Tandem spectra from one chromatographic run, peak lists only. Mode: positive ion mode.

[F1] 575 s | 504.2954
strong (>30%): 167.9962
medium (5-30%): 131.0868 168.9973 169.9928
weak (<5%): 95.0922 97.0998 121.1035 165.1329 245.2215 414.3717

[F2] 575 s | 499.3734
strong (>30%): 212.2450 213.2400 273.1834
medium (5-30%): 137.0427 171.0079 227.2659 266.1071 274.1876 291.1874 497.3961

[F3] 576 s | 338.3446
strong (>30%): 256.2699
medium (5-30%): 102.0991 107.0627 135.1199 179.0324 179.9729 198.0475 257.2668 336.2464 338.3475

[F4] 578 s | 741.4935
strong (>30%): 739.5063 741.4946
medium (5-30%): 121.1038 167.9925 211.0580 302.2237 575.4371 576.4384 597.4690 598.5081

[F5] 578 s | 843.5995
strong (>30%): 843.6019
medium (5-30%): 164.0100 331.2302 354.9778 511.1623 593.3958 731.4476 731.4953 783.5870 784.5696

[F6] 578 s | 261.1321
strong (>30%): 261.1302
medium (5-30%): 181.0810 194.0831 218.1644

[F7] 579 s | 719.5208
strong (>30%): 453.2097 579.3686 593.3665 594.3829 719.5159
medium (5-30%): 119.0826 327.0959 603.5325 717.4629 717.5294

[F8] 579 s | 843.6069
strong (>30%): 843.5972
medium (5-30%): 99.0756 125.0841 164.0086 325.1329 601.4104 762.6189 783.5748 784.6068 785.5870

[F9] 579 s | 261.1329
strong (>30%): 261.1325
medium (5-30%): 135.0184 135.0882 147.0812 151.0377 162.0963 170.1030 202.8682 228.8960 240.0323

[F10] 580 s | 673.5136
strong (>30%): 177.0870 193.1218 265.1781 337.2375 535.4777
medium (5-30%): 164.0060 178.0909 338.2159 497.3802 498.3722

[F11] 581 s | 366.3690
strong (>30%): 284.2948
medium (5-30%): 135.1201 199.9537 285.2934 287.1059 364.1881
weak (<5%): 121.1026 210.2075 234.1667 364.3169

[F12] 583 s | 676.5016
strong (>30%): 177.0883 337.2304 535.4438 536.4446
medium (5-30%): 95.0839 237.2348 265.1639 280.2537 334.2284 674.5046

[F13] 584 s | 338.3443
strong (>30%): 256.2636 257.2670 338.3429
medium (5-30%): 95.0969 102.0939 104.0979 154.0892 215.2265 224.1295 273.0927

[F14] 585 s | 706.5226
strong (>30%): 706.5182
medium (5-30%): 184.0940 251.2412 266.1802 306.1447 336.1212 363.1931 409.3456 564.5115 594.4026

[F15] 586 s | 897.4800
strong (>30%): 163.1177 563.2266 564.2242 619.2894 675.3398
medium (5-30%): 107.0527 205.1274 415.1860 620.2886 731.4321

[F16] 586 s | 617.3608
strong (>30%): 219.1733 333.1180
medium (5-30%): 163.1109 193.1319 199.1368 220.1747 334.1047 351.0955 351.1339 475.1744

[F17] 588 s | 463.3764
strong (>30%): 463.3785
medium (5-30%): 168.0170 190.0653 193.2047 223.0027 223.0672 237.1888 248.0300 283.0598 393.2600

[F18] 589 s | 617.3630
strong (>30%): 219.1783
medium (5-30%): 219.1014 219.1468 220.1818 334.1046 351.1240 433.1690 540.0424 569.2935 615.5931

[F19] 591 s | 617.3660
strong (>30%): 219.1776
medium (5-30%): 220.1766 259.1782 299.2471 310.1333 333.1260 351.1290 353.1317 476.2624 615.6249

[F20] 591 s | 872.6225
strong (>30%): 872.6292
medium (5-30%): 223.1304 242.1966 360.1364 363.1783 364.1774 700.4901 812.5786 870.6113 870.6490

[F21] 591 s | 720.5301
strong (>30%): 593.3782 608.4042 720.5270
medium (5-30%): 306.1288 327.0747 392.2754 452.2867 452.3094 453.2094 609.4243

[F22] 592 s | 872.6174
strong (>30%): 872.6166
medium (5-30%): 362.1573 761.5034 812.5834 813.5938 870.6068
weak (<5%): 114.0556 435.2372 529.7866 870.5595

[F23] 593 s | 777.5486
strong (>30%): 719.5130 775.5333 777.5410
medium (5-30%): 193.0838 265.0720 267.0877 355.0766 605.4013 665.4280 720.5231

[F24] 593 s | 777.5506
strong (>30%): 719.4998 775.5153 777.5425
medium (5-30%): 249.0749 265.0259 267.0830 371.2461 593.3536 663.4045 720.5085

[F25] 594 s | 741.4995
strong (>30%): 741.5085
medium (5-30%): 133.9719 173.1297 195.0097 197.0793 365.2811 370.2526 391.3159 603.5801 739.5218

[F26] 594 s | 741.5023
strong (>30%): 741.4999
medium (5-30%): 191.1422 194.9978 197.0734 255.1551 271.9860 551.4745 569.3927 600.9490 739.4894

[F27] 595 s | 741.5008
strong (>30%): 741.5031
medium (5-30%): 195.0080 197.0785 525.0203 597.4894 631.4724 688.5992 701.4310 738.5120 739.5268

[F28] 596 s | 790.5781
strong (>30%): 790.5668
medium (5-30%): 235.0776 255.1358 273.1373 413.1791 675.4695 678.4645 786.5562 788.5860 788.6304

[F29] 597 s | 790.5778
strong (>30%): 790.5711
medium (5-30%): 107.0509 548.3936 674.4800 678.4692 786.5917 787.5964 788.4175 788.5473 788.5834

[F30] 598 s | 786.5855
strong (>30%): 786.5886
medium (5-30%): 195.0016 348.1702 674.4559 678.4511 783.5632 784.5969
weak (<5%): 258.1350 667.0140 742.5138

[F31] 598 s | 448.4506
strong (>30%): 448.4471
medium (5-30%): 95.0843 97.0997 125.0989 167.1436 255.0603 265.0186 310.3171 366.3773 428.3393

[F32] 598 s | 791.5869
strong (>30%): 124.0840 125.0818 203.1705 322.1259 348.1796 506.3169 675.4955 787.5826 788.6211 789.5575

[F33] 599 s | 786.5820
strong (>30%): 786.5826
medium (5-30%): 562.3362 674.3998 674.4583 675.4732 676.4642 784.5884
weak (<5%): 506.3176 529.2362 673.4506

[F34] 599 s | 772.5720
strong (>30%): 335.2257 391.2833 772.5663
medium (5-30%): 194.1298 207.1345 410.2618 519.3522 519.3868 632.5823 690.4991

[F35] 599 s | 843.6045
strong (>30%): 843.6042
medium (5-30%): 107.0479 164.0030 174.1388 619.3110 672.4594 761.6017 783.5481 783.6172 784.5783

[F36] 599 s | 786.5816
strong (>30%): 786.5735
medium (5-30%): 195.0027 672.4291 674.4592 675.4518 720.4507 784.5576
weak (<5%): 721.4531 742.4742 784.8925

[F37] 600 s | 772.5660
strong (>30%): 335.2223 391.2862 772.5724
medium (5-30%): 101.0719 195.0073 207.1438 222.1578 336.2183 519.3658 660.4517

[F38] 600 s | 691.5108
strong (>30%): 579.3867 691.5087
medium (5-30%): 115.0864 467.2678 577.3644 580.4114 689.4857 689.5397
weak (<5%): 465.2393 580.3745

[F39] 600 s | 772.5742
strong (>30%): 194.1206 335.2197 391.2809 772.5689
medium (5-30%): 166.1183 195.0033 235.1612 336.2202 392.2675 632.5817

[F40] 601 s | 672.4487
strong (>30%): 164.0073 195.0595 219.2217 223.0637 531.4150 535.4539
medium (5-30%): 120.9577 509.4527 510.4218 629.4323

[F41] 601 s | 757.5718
strong (>30%): 195.0090 203.1824 218.0360 431.2285 515.3661 515.4301 645.4327 645.4960 755.4605 755.5670

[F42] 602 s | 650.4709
strong (>30%): 509.4469 648.0996 648.4202 648.4545 648.7758
medium (5-30%): 351.2986 510.4737 511.4610 647.3857 647.4333

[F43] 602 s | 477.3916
strong (>30%): 109.1033 109.1197 137.1253 160.9796 168.0148 197.0103 217.1068 245.0915 368.9570 475.4632

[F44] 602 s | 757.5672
strong (>30%): 194.0881 195.0091 211.0652 515.3760 516.3922 645.4177 645.4601 646.4628 691.5179 755.4783

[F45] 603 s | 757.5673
strong (>30%): 431.2491 432.2429 515.3859 516.3988 593.5722 645.4566 646.4687 755.4890 755.5195 755.7238

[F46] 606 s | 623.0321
strong (>30%): 393.9839 475.9955 477.9906 539.9955 540.0641
medium (5-30%): 455.9913 478.9789 541.0410 557.9785 558.0320

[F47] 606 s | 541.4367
strong (>30%): 401.2841 541.4416
medium (5-30%): 104.9730 120.9689 173.0792 190.0554 214.9527 261.1165 282.2594 401.2346

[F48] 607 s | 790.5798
strong (>30%): 790.5831
medium (5-30%): 548.3969 678.4478 679.4323 786.5949 787.0474
weak (<5%): 129.0698 548.3675 680.4421 787.5909

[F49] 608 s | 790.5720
strong (>30%): 786.5629 790.5742
medium (5-30%): 322.9912 551.1205 678.4540 720.4854 733.5100 733.5387 786.0315 787.5739

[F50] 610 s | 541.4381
strong (>30%): 401.2868 541.4449
medium (5-30%): 115.9691 156.9948 261.1271 278.2504 283.2839 372.2101 401.1590 402.2857

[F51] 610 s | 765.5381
strong (>30%): 765.5335
medium (5-30%): 95.0858 255.2004 422.3451 455.2729 526.4061 622.5375 705.3831 706.3859 763.0200

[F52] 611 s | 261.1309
strong (>30%): 261.1292
medium (5-30%): 135.9619 184.1030 203.1130 208.9305 210.8868 228.8602 233.1962 233.8953
weak (<5%): 246.1269

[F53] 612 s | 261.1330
strong (>30%): 261.1315
medium (5-30%): 115.9583 150.0683 165.0902 187.0965 210.8918

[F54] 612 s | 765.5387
strong (>30%): 765.5491
medium (5-30%): 705.4058
weak (<5%): 101.0742 173.0774 219.1029 519.4476 550.5059 627.5619 707.4171 719.5231

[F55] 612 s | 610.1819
strong (>30%): 221.0951 231.0747 267.0030 281.0518 285.0202 299.0756 355.0685 356.0721 400.9964 418.9890

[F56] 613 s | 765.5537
strong (>30%): 305.0947 441.2464 453.2192 488.2521 705.4109 706.3757 706.4075 719.5056 762.7495 763.5024

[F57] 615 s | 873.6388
strong (>30%): 873.6506
medium (5-30%): 115.9700 129.0688 265.1292 287.0522 325.1454 475.8027 705.4086 707.4667 723.5259

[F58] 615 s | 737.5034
strong (>30%): 735.4529 737.5065
medium (5-30%): 131.0827 160.9980 185.1403 273.9503 593.5402 597.2394 682.4607 695.5272

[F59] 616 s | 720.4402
strong (>30%): 718.5677 720.4319
medium (5-30%): 195.0008 213.0548 241.0995 287.2036 401.1942 625.5699 677.4167 717.6517

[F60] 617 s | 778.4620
strong (>30%): 778.4586
medium (5-30%): 276.1285 303.2820 476.1754 542.4376 706.4046 720.4528 735.5447 775.2108 776.5343

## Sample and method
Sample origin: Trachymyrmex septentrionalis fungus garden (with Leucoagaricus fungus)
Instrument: maXis
Material: fungus garden
Health: healthy
Method: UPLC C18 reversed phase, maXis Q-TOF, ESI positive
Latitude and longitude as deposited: 35.86 N, 78.76 W
Setting: North Carolina (colony collection site)
Extract: dichloromethane-methanol 2:1
Study: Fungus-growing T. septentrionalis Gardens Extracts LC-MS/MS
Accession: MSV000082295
